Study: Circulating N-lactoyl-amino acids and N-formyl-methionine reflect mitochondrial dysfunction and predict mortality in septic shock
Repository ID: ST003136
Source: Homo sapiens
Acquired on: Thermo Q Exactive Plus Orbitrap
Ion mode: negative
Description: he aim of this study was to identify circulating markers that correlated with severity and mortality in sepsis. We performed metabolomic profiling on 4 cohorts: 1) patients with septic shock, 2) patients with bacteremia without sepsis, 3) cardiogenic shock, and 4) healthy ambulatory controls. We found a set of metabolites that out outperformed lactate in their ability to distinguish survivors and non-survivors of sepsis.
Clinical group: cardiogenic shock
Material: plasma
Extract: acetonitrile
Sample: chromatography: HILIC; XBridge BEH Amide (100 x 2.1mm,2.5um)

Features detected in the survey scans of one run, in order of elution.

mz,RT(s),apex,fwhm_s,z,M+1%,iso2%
73.030,87,9.4e5,83,-,-,-
242.013,87,9.1e5,6,-,-,-
316.739,87,6.6e5,5,-,-,-
267.197,87,3.7e5,5,-,-,-
126.017,87,3.0e5,13,-,-,-
155.062,87,2.7e5,10,-,-,-
583.256,87,2.0e5,5,-,-,-
419.208,87,1.7e5,6,-,-,-
399.148,87,1.3e5,8,-,-,-
194.015,88,9.6e5,6,-,-,-
274.076,88,5.6e5,5,-,-,-
185.155,88,5.1e5,6,-,-,-
219.027,88,3.3e5,6,-,-,-
142.051,88,3.0e5,5,-,-,-
469.211,88,2.4e5,5,-,-,-
311.223,88,2.3e5,12,-,-,-
329.176,88,1.6e5,6,-,-,-
852.612,90,5.4e5,5,-,-,-
892.607,90,3.9e5,5,1,58,-
369.115,90,2.0e5,7,-,-,-
309.171,90,1.8e5,6,-,-,-
593.479,90,1.4e5,9,-,-,-
918.586,90,1.1e5,5,-,-,-
109.029,90,9.3e4,15,-,-,-
193.123,91,8.6e5,7,-,-,-
241.181,91,7.3e5,9,1,17,-
499.234,91,7.2e5,6,-,-,-
431.208,91,6.7e5,6,1,17,-
376.097,91,6.3e5,8,1,16,-
164.035,91,5.4e5,8,-,-,-
93.032,91,4.8e5,5,-,-,-
225.070,91,4.6e5,10,-,-,-
138.022,91,4.1e5,6,-,-,-
93.032,91,3.9e5,9,-,-,-
173.072,91,3.6e5,8,-,-,-
236.105,91,2.8e5,6,-,-,-
826.597,91,2.8e5,6,-,-,-
331.192,91,2.6e5,6,-,-,-
136.017,91,2.5e5,6,-,-,-
825.579,91,2.5e5,8,-,-,-
847.560,91,2.2e5,6,-,-,-
93.065,91,1.8e5,6,-,-,-
402.834,91,1.8e5,7,-,-,-
575.918,91,1.7e5,5,-,-,-
849.576,91,1.7e5,7,-,-,-
93.005,91,1.6e5,6,-,-,-
180.067,91,1.3e5,8,-,-,-
286.072,91,1.3e5,7,-,-,-
93.045,91,1.1e5,7,-,-,-
100.004,91,5.7e4,7,-,-,-
823.561,92,6.4e5,7,-,-,-
239.165,92,5.8e5,6,-,-,-
838.560,92,2.8e5,6,-,-,-
404.208,92,2.3e5,7,-,-,-
445.332,92,2.1e5,10,-,-,-
162.020,92,2.1e5,6,-,-,-
764.522,92,1.9e5,5,-,-,-
493.015,92,1.7e5,9,-,-,-
191.108,92,1.7e5,13,-,-,-
192.981,92,1.7e5,7,-,-,-
851.594,92,1.6e5,7,-,-,-
225.113,92,1.6e5,8,-,-,-
136.969,93,8.6e5,7,-,-,-
151.053,93,6.3e5,6,-,-,-
149.048,93,5.9e5,6,-,-,-
762.508,93,4.9e5,6,1,37,-
766.538,93,4.0e5,6,-,-,-
135.056,93,3.1e5,17,-,-,-
182.010,93,2.7e5,6,-,-,-
375.291,93,2.3e5,6,-,-,-
90.734,93,2.0e5,7,-,-,-
347.259,93,9.4e4,8,-,-,-
799.561,94,9.3e5,7,1,42,-
429.301,94,6.7e5,6,1,27,-
801.576,94,4.0e5,9,1,47,-
80.965,94,3.4e5,6,-,-,-
738.508,94,3.0e5,5,1,47,-
790.562,94,2.4e5,6,1,49,-
141.067,94,2.3e5,3,-,-,-
827.594,94,2.2e5,10,-,-,-
214.109,94,2.1e5,6,-,-,-
176.071,94,2.0e5,10,-,-,-
180.103,94,2.0e5,5,-,-,-
387.185,94,1.9e5,6,-,-,-
284.223,94,1.9e5,7,-,-,-
425.255,94,1.6e5,5,-,-,-
295.807,94,1.6e5,40,-,-,-
814.560,94,1.6e5,7,-,-,-
178.051,94,1.4e5,20,-,-,-
830.593,94,8.6e4,6,-,-,-
305.151,94,8.0e4,10,-,-,-
281.114,94,7.1e4,5,-,-,-
90.958,94,7.0e4,6,-,-,-
227.165,94,6.4e4,7,-,-,-
156.067,95,9.6e5,5,-,-,-
115.076,95,6.4e5,8,-,-,-
232.059,95,4.4e5,7,2,19,-
108.022,95,3.4e5,6,-,-,-
445.191,95,2.9e5,9,-,-,-
92.051,95,2.1e5,5,-,-,-
243.197,95,1.9e5,13,-,-,-
152.012,95,1.8e5,5,-,-,-
263.140,95,1.5e5,5,-,-,-
254.073,95,9.5e4,7,-,-,-
101.025,96,8.8e5,6,-,-,-
631.980,96,8.8e5,5,1,28,-
360.103,96,8.7e5,6,1,17,-
199.098,96,7.6e5,5,-,-,-
431.317,96,7.5e5,7,-,-,-
155.071,96,6.7e5,9,-,-,-
183.103,96,5.7e5,7,-,-,-
281.619,96,5.1e5,3,2,31,-
287.223,96,5.1e5,8,-,-,-
509.289,96,4.8e5,3,-,-,-
163.040,96,4.7e5,3,-,-,-
313.239,96,4.6e5,6,1,21,-
221.082,96,4.5e5,3,-,-,-
201.150,96,4.4e5,5,-,-,-
194.046,96,4.3e5,5,-,-,-
155.108,96,3.5e5,7,-,-,-
562.251,96,3.3e5,5,-,-,-
253.145,96,2.8e5,5,-,-,-
84.951,96,2.2e5,8,-,-,-
189.096,96,2.2e5,3,-,-,-
278.606,96,2.1e5,3,-,-,-
121.102,96,1.9e5,3,-,-,-
128.035,96,1.8e5,9,-,-,-
163.076,96,1.6e5,7,-,-,-
443.175,96,1.4e5,6,-,-,-
201.113,96,1.1e5,7,-,-,-
577.374,96,9.4e4,7,-,-,-
265.075,96,9.2e4,101,-,-,-
261.161,96,8.0e4,12,-,-,-
293.140,96,7.9e4,5,-,-,-
285.207,96,6.0e4,8,-,-,-
211.134,98,5.5e5,5,-,-,-
761.581,98,5.4e5,6,1,50,-
759.566,98,5.2e5,5,1,49,-
453.177,98,5.1e5,5,-,-,-
274.064,98,4.0e5,5,-,-,-
233.067,98,3.5e5,5,-,-,-
537.416,98,2.2e5,6,1,49,-
733.550,98,2.1e5,3,-,-,-
108.045,98,1.7e5,14,-,-,-
224.971,98,1.6e5,6,-,-,-
509.010,98,1.6e5,5,-,-,-
209.118,98,1.5e5,13,-,-,-
487.343,98,1.2e5,7,-,-,-
211.065,98,1.0e5,6,-,-,-
149.024,98,1.0e5,13,-,-,-
869.675,98,7.4e4,17,-,-,-
285.125,98,7.1e4,6,-,-,-
313.120,98,6.2e4,14,-,-,-
788.601,98,6.2e4,9,-,-,-
437.218,98,6.1e4,5,-,-,-
214.145,98,6.0e4,7,-,-,-
127.040,98,4.2e4,11,-,-,-
498.290,99,9.5e5,6,1,28,-
138.056,99,9.0e5,11,-,-,-
82.954,99,5.3e5,8,-,-,-
89.025,99,4.9e5,15,-,-,-
85.030,99,2.7e5,17,-,-,-
178.033,99,2.5e5,6,-,-,-
423.239,99,2.2e5,6,1,29,-
439.374,99,1.2e5,5,-,-,-
125.036,99,1.1e5,9,-,-,-
744.566,99,8.0e4,6,-,-,-
239.060,99,7.3e4,38,-,-,-
263.129,99,6.9e4,7,-,-,-
121.066,99,5.9e4,7,-,-,-
211.059,100,3.5e5,14,-,-,-
157.051,100,2.3e5,19,-,-,-
207.066,100,1.3e5,14,-,-,-
222.114,100,1.2e5,5,-,-,-
139.088,100,1.2e5,11,-,-,-
111.009,100,8.8e4,17,-,-,-
143.046,100,6.7e4,9,-,-,-
208.976,100,6.2e4,8,-,-,-
249.007,100,6.0e4,11,-,-,-
164.039,100,5.4e4,7,-,-,-
177.040,101,2.3e5,12,-,-,-
129.007,101,2.0e5,5,-,-,-
354.120,101,1.9e5,5,-,-,-
626.346,101,1.5e5,6,-,-,-
390.077,101,1.2e5,5,-,-,-
182.054,101,1.0e5,9,-,-,-
133.066,101,9.2e4,5,-,-,-
819.552,101,8.1e4,9,1,49,-
142.095,101,7.9e4,17,-,-,-
297.125,101,7.6e4,19,-,-,-
253.135,101,7.4e4,9,-,-,-
197.082,101,6.4e4,8,-,-,-
343.122,102,8.3e5,7,1,20,34
602.347,102,5.6e5,5,1,31,-
563.347,102,3.1e5,6,-,-,-
565.363,102,3.0e5,5,-,-,-
173.118,102,2.4e5,20,-,-,-
255.621,102,1.9e5,5,-,-,-
481.281,102,1.6e5,5,-,-,-
397.223,102,1.5e5,5,-,-,-
604.362,102,1.2e5,5,-,-,-
585.353,102,9.3e4,6,-,-,-
511.256,102,8.1e4,5,-,-,-
112.041,102,4.1e4,25,-,-,-
561.331,103,2.0e5,5,-,-,-
568.362,103,1.7e5,5,-,-,-
583.337,103,1.3e5,5,-,-,-
581.321,103,1.1e5,5,-,-,-
162.940,103,7.6e4,11,-,-,-
110.976,103,5.5e4,8,-,-,-
843.552,103,4.2e4,8,-,-,-
182.057,103,3.8e4,6,-,-,-
557.321,105,6.5e5,6,1,28,-
524.278,105,4.8e5,5,1,29,-
480.310,105,3.1e5,6,1,29,-
556.326,105,2.1e5,6,-,-,-
624.388,105,1.7e5,6,1,36,-
540.331,105,1.2e5,7,-,-,-
449.255,105,1.1e5,5,-,-,-
239.129,105,3.8e4,16,-,-,-
512.269,106,6.9e5,6,1,30,-
500.278,106,5.9e5,7,1,26,-
328.162,106,3.3e5,6,2,30,-
256.629,106,2.9e5,7,2,32,-
552.331,106,1.4e5,6,-,-,-
197.155,106,1.4e5,7,-,-,-
821.567,106,9.2e4,11,-,-,-
161.914,106,7.8e4,9,-,-,-
242.985,106,6.2e4,113,-,-,-
247.003,106,6.1e4,8,-,-,-
478.294,107,2.2e5,7,1,24,-
243.899,107,1.7e5,7,-,-,-
214.033,107,1.0e5,12,-,-,-
540.366,107,4.8e4,5,-,-,-
110.025,107,4.0e4,19,-,-,-
129.092,108,4.3e5,17,-,-,-
263.023,108,3.4e5,14,1,11,-
166.015,108,2.0e5,15,-,-,-
191.056,108,1.6e5,11,-,-,-
161.024,108,8.6e4,13,-,-,-
281.101,108,7.5e4,13,-,-,-
426.214,108,7.3e4,12,-,-,-
323.125,108,4.7e4,15,-,-,-
398.124,108,4.1e4,12,-,-,-
153.019,109,8.1e5,17,1,7,-
141.092,109,8.0e5,17,-,-,-
129.031,109,7.1e5,10,1,5,-
476.278,109,2.6e5,7,1,28,-
177.103,109,2.5e5,10,-,-,-
458.003,109,2.0e5,8,-,-,-
357.094,109,1.7e5,8,-,-,-
453.177,109,1.7e5,7,-,-,-
109.041,109,9.6e4,55,-,-,-
169.018,109,8.4e4,13,-,-,-
169.048,109,6.8e4,6,-,-,-
128.072,109,5.8e4,20,-,-,-
185.001,109,4.3e4,5,-,-,-
172.098,109,4.2e4,11,-,-,-
871.690,109,4.2e4,18,-,-,-
235.101,109,4.0e4,10,-,-,-
742.550,109,3.9e4,6,-,-,-
394.056,111,8.2e5,10,1,15,3
498.290,111,5.4e5,16,1,31,-
452.279,111,2.4e5,6,1,28,-
460.000,111,1.9e5,7,-,-,-
885.550,111,1.5e5,8,-,-,-
240.036,111,6.3e4,7,-,-,-
232.119,111,5.9e4,12,-,-,-
228.034,111,5.1e4,17,-,-,-
461.997,111,5.0e4,12,-,-,-
432.844,111,4.9e4,12,-,-,-
307.104,111,4.3e4,6,-,-,-
200.057,111,4.1e4,8,-,-,-
207.990,111,3.8e4,6,-,-,-
283.086,111,3.8e4,5,-,-,-
134.007,112,8.1e5,14,1,7,4
117.030,112,5.1e5,11,-,-,-
213.044,112,4.9e5,10,1,7,-
134.895,112,3.5e5,17,-,-,-
156.991,112,2.8e5,97,-,-,-
171.103,112,1.7e5,46,-,-,-
207.040,112,1.6e5,14,-,-,-
179.995,112,1.2e5,13,-,-,-
203.129,112,1.2e5,12,-,-,-
120.082,112,9.4e4,14,-,-,-
115.035,112,9.4e4,7,-,-,-
192.067,112,9.1e4,14,-,-,-
181.014,112,5.6e4,8,-,-,-
140.072,112,5.5e4,12,-,-,-
154.051,112,5.3e4,11,-,-,-
440.068,112,4.8e4,5,-,-,-
158.090,112,4.8e4,14,-,-,-
101.981,112,4.6e4,12,-,-,-
154.087,112,4.4e4,14,-,-,-
203.997,112,4.4e4,10,-,-,-
263.150,112,3.8e4,11,-,-,-
130.066,113,8.3e5,14,-,-,-
331.061,113,3.3e5,12,1,15,-
164.035,113,3.1e5,16,-,-,-
243.992,113,1.9e5,14,-,-,-
174.056,113,1.4e5,14,-,-,-
133.051,113,1.2e5,10,-,-,-
136.892,113,1.1e5,17,-,-,-
132.868,113,1.1e5,16,-,-,-
78.986,113,8.0e4,10,-,-,-
223.985,113,6.8e4,14,-,-,-
225.186,113,6.4e4,19,-,-,-
134.865,113,6.2e4,17,-,-,-
162.020,113,5.8e4,12,-,-,-
135.895,113,4.5e4,14,-,-,-
94.995,114,4.3e5,12,-,-,-
268.997,114,3.6e5,13,1,8,-
230.103,114,1.3e5,13,-,-,-
199.018,114,1.3e5,12,-,-,-
377.073,114,5.6e4,6,-,-,-
257.070,114,4.6e4,13,-,-,-
150.002,114,4.1e4,21,-,-,-
188.072,115,3.5e5,18,1,9,-
367.037,115,2.8e5,11,1,14,38
133.992,115,2.5e5,12,-,-,-
152.072,115,2.1e5,13,-,-,-
209.082,115,1.9e5,23,-,-,-
170.082,115,1.6e5,12,-,-,-
213.017,115,1.2e5,11,-,-,-
168.981,115,7.5e4,13,-,-,-
171.056,115,7.0e4,25,-,-,-
432.981,115,6.8e4,10,-,-,-
387.254,115,5.4e4,30,-,-,-
430.984,115,5.1e4,11,-,-,-
221.039,115,4.8e4,16,-,-,-
83.037,115,4.5e4,7,-,-,-
206.049,117,8.7e5,14,-,-,-
87.045,117,6.2e5,18,1,5,-
149.061,117,3.7e5,17,1,10,-
197.043,117,1.8e5,14,-,-,-
223.055,117,1.6e5,13,-,-,-
208.061,117,1.1e5,14,-,-,-
146.082,117,9.7e4,12,-,-,-
189.041,117,7.7e4,12,-,-,-
197.118,117,5.5e4,17,-,-,-
278.140,117,5.0e4,24,-,-,-
157.062,117,4.6e4,19,-,-,-
220.976,117,4.5e4,17,-,-,-
253.069,117,3.9e4,7,-,-,-
301.086,118,8.1e5,13,1,13,4
283.076,118,1.4e5,14,-,-,-
155.033,118,7.2e4,12,-,-,-
652.340,118,4.4e4,7,-,-,-
456.245,118,4.2e4,12,-,-,-
208.045,118,4.2e4,12,-,-,-
343.995,118,3.9e4,29,-,-,-
156.998,118,3.8e4,10,-,-,-
117.929,118,3.8e4,12,-,-,-
94.981,119,5.1e5,33,-,-,-
116.929,119,3.6e5,11,-,-,-
222.992,119,3.2e5,12,-,-,-
513.255,119,1.1e5,17,-,-,-
160.040,119,8.5e4,13,-,-,-
581.295,119,7.0e4,7,-,-,-
537.269,119,5.6e4,7,-,-,-
153.056,119,5.4e4,12,-,-,-
232.029,119,4.8e4,11,-,-,-
250.109,119,4.7e4,12,-,-,-
171.066,119,4.4e4,12,-,-,-
271.094,119,4.1e4,7,-,-,-
561.313,120,5.9e5,18,1,26,7
353.161,120,4.4e5,25,1,19,-
162.023,120,4.1e5,10,-,-,-
179.035,120,4.0e5,18,1,15,-
473.261,120,3.6e5,16,1,24,-
119.017,120,3.2e5,55,-,-,-
429.234,120,2.3e5,16,1,20,-
252.070,120,2.3e5,11,-,-,-
298.076,120,1.9e5,14,1,19,-
221.067,120,1.9e5,11,-,-,-
136.991,120,1.9e5,10,-,-,-
176.072,120,1.6e5,13,-,-,-
214.054,120,1.4e5,13,-,-,-
183.066,120,1.1e5,18,-,-,-
123.971,120,1.1e5,7,-,-,-
227.129,120,1.1e5,10,-,-,-
385.208,120,1.0e5,16,-,-,-
628.319,120,8.7e4,19,-,-,-
625.321,120,7.9e4,7,-,-,-
672.345,120,7.6e4,20,-,-,-
197.022,120,7.1e4,7,-,-,-
589.347,120,6.7e4,15,-,-,-
200.129,120,6.3e4,23,-,-,-
182.032,120,6.1e4,12,-,-,-
669.347,120,6.0e4,5,-,-,-
135.971,120,5.9e4,49,-,-,-
633.374,120,5.8e4,15,-,-,-
163.051,120,5.6e4,12,-,-,-
467.196,120,5.5e4,31,-,-,-
465.180,120,5.2e4,17,-,-,-
186.077,120,5.2e4,24,-,-,-
501.293,120,5.0e4,11,-,-,-
651.372,120,5.0e4,13,-,-,-
122.976,120,4.9e4,10,-,-,-
173.046,120,4.8e4,17,-,-,-
